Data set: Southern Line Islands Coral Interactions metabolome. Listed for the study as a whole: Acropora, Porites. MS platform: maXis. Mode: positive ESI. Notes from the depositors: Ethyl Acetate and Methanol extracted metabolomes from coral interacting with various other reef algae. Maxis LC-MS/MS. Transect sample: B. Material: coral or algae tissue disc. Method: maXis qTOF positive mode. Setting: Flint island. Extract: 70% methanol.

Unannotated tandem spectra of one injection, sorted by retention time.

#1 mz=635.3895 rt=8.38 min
strong (>30%): 169.086 222.130 226.949 463.238 575.352 632.419
medium (5-30%): 125.061 223.092 262.201 272.064 334.214 335.219 362.208 404.236 409.338 577.377 614.034 633.407

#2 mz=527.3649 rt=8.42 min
strong (>30%): 162.061 179.072 207.066 208.070 225.075
medium (5-30%): 149.129 151.146 161.057 199.083 217.144 226.074 236.132 264.118 455.191 461.360 496.300 524.599 525.305

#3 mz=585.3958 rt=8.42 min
strong (>30%): 123.070 135.931 177.047 271.170 278.143 302.214 317.182 361.121 363.102 376.296 405.212 421.251 422.258 522.687 562.329 565.326 583.376 585.389

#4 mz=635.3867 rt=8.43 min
strong (>30%): 226.946 463.230 635.380
medium (5-30%): 157.098 222.061 252.131 259.138 295.111 301.170 314.124 315.695 544.496 573.437 575.352 576.355 577.407 632.400 633.418

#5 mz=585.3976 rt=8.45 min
strong (>30%): 421.257
medium (5-30%): 125.055 149.127 191.091 197.125 218.202 259.148 309.210 317.185 318.187 333.181 335.192 377.252 386.163 422.250 449.127 497.295 516.323

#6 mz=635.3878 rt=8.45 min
strong (>30%): 104.109 128.073 132.991 143.110 177.095 228.120 251.090 277.197 295.180 346.296 366.211 463.232 575.423 577.377 587.029 632.414 632.902 633.450

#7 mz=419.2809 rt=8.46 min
strong (>30%): 105.073 109.064 179.108 235.126 293.094 326.764 348.195 370.919 389.236 417.246 417.336 419.275
medium (5-30%): 149.022 149.094 238.836 302.847 308.142 402.369

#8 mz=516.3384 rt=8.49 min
strong (>30%): 202.123 248.127 266.140 404.207 456.310
medium (5-30%): 119.049 230.117 249.130 261.107 267.141 321.186 344.182 345.182 388.337 405.207 457.311 458.318 514.353

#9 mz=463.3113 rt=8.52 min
strong (>30%): 95.090 121.104 163.145 173.093 190.120 233.137 250.142 285.144 304.703 306.200 321.214 332.172 333.165 351.177 463.304
medium (5-30%): 149.136 247.169 276.142

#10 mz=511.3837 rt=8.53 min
strong (>30%): 202.122 248.128 266.140 267.143
medium (5-30%): 105.100 121.104 141.877 151.073 174.133 192.196 220.137 221.126 230.116 241.108 249.132 344.178 423.331 508.348

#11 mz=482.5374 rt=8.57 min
strong (>30%): 482.533
medium (5-30%): 60.938 112.076 131.087 185.130 213.151 226.255 235.135 237.114 253.156 254.282 255.127 255.286 258.275 332.161 359.248 421.303 465.533

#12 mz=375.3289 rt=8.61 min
strong (>30%): 111.084 115.077 123.044 153.004 157.101 171.019 171.124 177.098 208.143 225.046 237.114 237.160 249.142 268.873 278.171 285.155 366.261 375.328

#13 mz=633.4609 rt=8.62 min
strong (>30%): 107.086 151.115 155.078 174.146 185.133 226.952 239.177 257.188 267.208 331.223 359.256 375.275 554.393 575.354 576.389 629.264 631.398 631.471

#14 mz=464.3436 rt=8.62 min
strong (>30%): 149.094 190.126 191.111 250.147 251.147 306.210 464.348
medium (5-30%): 133.065 196.104 232.130 247.183 278.149 280.163 307.214 333.276 351.184 372.735 462.309

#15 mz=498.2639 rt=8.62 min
strong (>30%): 116.079 191.015 313.149 341.179 347.146 361.163 495.561 495.830
medium (5-30%): 133.101 161.133 185.017 211.053 225.118 261.171 262.076 280.133 359.265 427.359

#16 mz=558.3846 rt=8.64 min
strong (>30%): 107.970 189.056 200.169 235.089 311.164 316.138 333.149 334.207 336.132 353.144 363.072 372.292 385.311 445.301 446.245 447.264 499.023 502.336

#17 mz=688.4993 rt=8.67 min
strong (>30%): 117.090 175.148 177.117 186.120 193.088 215.134 219.126 226.955 332.287 339.210 345.244 347.218 447.290 469.294 525.325 621.488 684.447 686.443

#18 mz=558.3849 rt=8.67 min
strong (>30%): 107.086 207.104 231.105 299.235 385.311 446.246 447.248 448.276 471.409 555.420 558.377
medium (5-30%): 279.112 282.171 419.320 432.831 475.380 486.010 556.446

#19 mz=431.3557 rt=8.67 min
strong (>30%): 311.295 431.351
medium (5-30%): 95.085 109.102 110.102 125.021 139.084 151.149 158.960 164.071 171.144 312.294 345.244 361.204 370.160 378.214 388.297 429.342

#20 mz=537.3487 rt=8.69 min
strong (>30%): 204.136 211.062 213.078 236.158 264.125 277.128 308.145 423.207 425.219 475.307 535.322
medium (5-30%): 129.985 151.153 181.157 359.153 476.310 479.259 500.397

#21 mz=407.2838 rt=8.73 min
strong (>30%): 87.035 157.813 170.993 175.043 184.084 197.075 208.163 233.144 242.283 248.210 249.110 295.157 295.190 296.164 305.249 321.094 332.223 407.278

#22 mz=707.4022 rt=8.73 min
strong (>30%): 707.397
medium (5-30%): 123.044 184.065 233.177 259.155 293.179 346.161 346.192 347.169 364.178 365.207 389.202 474.254 489.792 638.393 649.481 704.431 705.440

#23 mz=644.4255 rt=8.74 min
strong (>30%): 332.294 333.293 334.284 335.278 519.481 575.433 642.478 642.553
medium (5-30%): 121.070 152.156 280.279 316.234 345.756 395.144 426.952 432.323 500.478 641.434

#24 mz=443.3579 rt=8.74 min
strong (>30%): 109.102 441.354
medium (5-30%): 123.046 136.052 150.135 165.126 208.105 238.944 239.101 277.140 288.215 308.282 349.304 371.199 372.170 390.073 405.261 440.948

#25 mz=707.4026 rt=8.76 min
strong (>30%): 707.394
medium (5-30%): 102.070 113.053 134.998 175.143 184.073 253.157 289.250 299.198 337.205 339.067 346.167 438.340 499.757 649.497 653.410 704.421 704.456

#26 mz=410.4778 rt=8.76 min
strong (>30%): 139.112 158.193 177.098 185.024 189.088 197.184 219.173 237.108 240.204 244.058 256.190 259.309 277.060 297.184 304.301 321.148 323.173 335.230

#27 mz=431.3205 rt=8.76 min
strong (>30%): 113.058 180.967 223.145 311.292 313.306 319.227 321.148 321.918 322.251 323.180 331.150 333.211 335.143 361.284 378.133 413.323 414.296 431.315

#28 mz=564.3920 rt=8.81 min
strong (>30%): 125.095 197.064 284.113 357.722 392.227 429.303 482.383 483.381 504.365 564.387
medium (5-30%): 166.125 168.091 175.130 226.859 251.166 347.178 393.283 485.888

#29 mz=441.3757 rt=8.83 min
strong (>30%): 109.104 111.117 121.100 134.060 135.117 137.136 147.119 149.103 165.088 171.955 175.149 177.164 181.051 191.177 233.192 271.214 301.249 321.169

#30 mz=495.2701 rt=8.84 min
strong (>30%): 495.263
medium (5-30%): 109.062 123.117 151.073 158.963 172.122 183.040 199.123 218.817 220.930 226.952 251.169 252.144 267.080 310.856 311.298 323.209 493.367
